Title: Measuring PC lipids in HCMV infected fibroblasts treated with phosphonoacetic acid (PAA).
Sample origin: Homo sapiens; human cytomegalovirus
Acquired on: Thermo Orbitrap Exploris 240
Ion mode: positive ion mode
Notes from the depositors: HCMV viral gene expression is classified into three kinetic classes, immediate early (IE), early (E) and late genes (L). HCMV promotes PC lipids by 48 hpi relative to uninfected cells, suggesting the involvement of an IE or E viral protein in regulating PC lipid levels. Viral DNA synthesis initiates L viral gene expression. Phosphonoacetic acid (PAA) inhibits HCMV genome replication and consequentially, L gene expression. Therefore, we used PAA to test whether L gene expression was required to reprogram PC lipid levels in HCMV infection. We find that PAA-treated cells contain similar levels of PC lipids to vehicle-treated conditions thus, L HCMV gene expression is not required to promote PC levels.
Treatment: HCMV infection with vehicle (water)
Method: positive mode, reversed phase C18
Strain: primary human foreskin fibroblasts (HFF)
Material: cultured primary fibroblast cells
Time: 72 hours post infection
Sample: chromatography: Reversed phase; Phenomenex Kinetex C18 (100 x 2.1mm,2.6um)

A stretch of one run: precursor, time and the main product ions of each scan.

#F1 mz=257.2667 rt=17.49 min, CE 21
61.8974|1
73.9727|1
85.9695|1
93.9727|1
128.8750|1
194.0097|1
195.0126|3
196.0047|2
219.8607|1
257.2668|100

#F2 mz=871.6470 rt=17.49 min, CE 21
133.1016|25
209.2015|100
210.2048|31
480.3105|28

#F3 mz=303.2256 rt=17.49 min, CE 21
102.1279|100
124.8645|63
169.9821|50
209.1982|58
226.0050|51
233.1844|49
257.8842|58
280.2614|55

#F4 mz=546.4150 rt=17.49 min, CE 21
60.9961|85
62.1651|85
71.7321|84
87.2914|97
90.9455|85
150.5090|100
236.1751|95

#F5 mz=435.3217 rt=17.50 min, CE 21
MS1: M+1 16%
66.0797|21
67.0634|21
90.9419|23
302.7925|23
336.3575|35
415.2176|24
435.3248|100

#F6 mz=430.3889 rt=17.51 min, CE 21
60.0809|22
64.9775|7
88.0511|6
98.9844|9
156.8612|6
158.9640|100
430.3897|13

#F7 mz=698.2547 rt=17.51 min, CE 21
74.0961|18
138.9165|18
139.9236|20
221.0847|36
239.0947|20
256.0872|20
295.1032|30
299.0622|27
369.1220|36
451.9336|21
540.4343|21
698.2546|100

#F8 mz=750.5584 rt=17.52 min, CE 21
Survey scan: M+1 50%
88.1120|100
750.5580|56

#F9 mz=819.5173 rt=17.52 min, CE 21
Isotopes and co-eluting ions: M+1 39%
119.0274|81
156.1745|87
172.0621|76
172.0725|84
181.9895|81
285.0884|88
366.8203|81
521.1834|100

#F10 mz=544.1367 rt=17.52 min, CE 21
102.1276|14
104.9010|11
207.9899|10
213.8155|11
227.0829|17
483.4899|11
544.1375|100

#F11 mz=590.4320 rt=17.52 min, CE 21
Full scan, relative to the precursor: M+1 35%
90.0687|13
95.0525|12
102.1278|100
333.1723|12
394.2558|14
396.4687|12
555.6871|14
590.4309|41

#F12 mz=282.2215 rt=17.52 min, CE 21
84.0892|5
86.9510|4
116.0249|4
282.2217|100

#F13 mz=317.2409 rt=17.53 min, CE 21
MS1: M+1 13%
102.1277|100
177.7886|10
228.9176|7

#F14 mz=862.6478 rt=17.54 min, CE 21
147.9668|18
200.2008|100
307.0526|18
312.2620|16
862.6464|31

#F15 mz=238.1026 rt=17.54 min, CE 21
71.9632|29
102.1278|97
102.9345|30
109.9686|28
113.0968|35
131.0853|62
132.0889|100
220.1683|41

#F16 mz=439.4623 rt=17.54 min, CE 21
50.3960|98
51.2122|100
68.3809|86
69.5266|88
93.4939|83
103.1443|81
119.3501|81
147.2926|91
158.0578|91
210.7434|88

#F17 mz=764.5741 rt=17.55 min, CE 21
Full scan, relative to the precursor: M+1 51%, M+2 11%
102.1276|100
764.5735|35

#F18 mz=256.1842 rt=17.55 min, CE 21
125.1073|1
194.0093|5
256.1842|100

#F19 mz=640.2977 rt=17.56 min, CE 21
102.1276|100
143.0291|15
192.2157|13
234.1302|13
258.9291|14
341.2387|12
538.1687|20
538.5400|18

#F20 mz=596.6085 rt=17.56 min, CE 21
86.9674|24
104.1276|26
223.2335|30
299.3062|36
308.3047|28
485.0065|28
524.4666|24
533.1105|24
537.5363|100
562.1656|30
596.6002|42

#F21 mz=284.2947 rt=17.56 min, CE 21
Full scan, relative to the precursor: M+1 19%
284.0566|1
284.2946|100

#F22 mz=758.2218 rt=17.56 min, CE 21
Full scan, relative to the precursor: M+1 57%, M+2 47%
95.0497|19
149.0450|60
281.0514|52
282.0519|40
299.0621|100
300.0624|28
341.0175|40
355.0696|54
359.0284|44
360.0283|27
415.0374|49
416.0362|50
429.0888|39
430.0891|31
503.1065|26
504.1090|39
625.0204|19
639.9843|23

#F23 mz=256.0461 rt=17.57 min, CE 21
125.1073|14
194.0092|64
256.0461|100

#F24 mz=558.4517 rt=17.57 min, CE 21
94.8919|58
102.1277|100
152.2013|56
164.9147|60
541.4078|54

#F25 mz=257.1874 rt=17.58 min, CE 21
50.9102|1
108.9722|1
194.0097|1
195.0121|1
196.0048|2
217.2462|1
257.1875|100

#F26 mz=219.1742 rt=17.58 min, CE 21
97.9867|2
99.1020|2
138.1158|2
177.0906|2
219.1743|100

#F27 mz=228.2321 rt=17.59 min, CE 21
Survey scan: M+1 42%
151.8410|3
168.1748|16
228.2323|100

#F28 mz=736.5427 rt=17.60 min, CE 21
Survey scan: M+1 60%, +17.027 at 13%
163.0950|3
166.9007|3
495.2689|3
551.3290|8
607.3906|11
663.4525|9
715.1895|3
736.5425|100

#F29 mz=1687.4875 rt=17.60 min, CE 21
178.3297|79
185.7261|80
213.6309|86
267.2859|90
896.0299|84
1399.8671|100

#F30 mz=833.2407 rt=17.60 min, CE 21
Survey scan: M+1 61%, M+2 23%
97.0944|27
140.0358|26
144.0748|27
172.1698|100
277.0662|27
299.0631|38
355.0698|87
356.0710|31
357.0691|56
474.0324|26
599.9651|33
618.1483|29
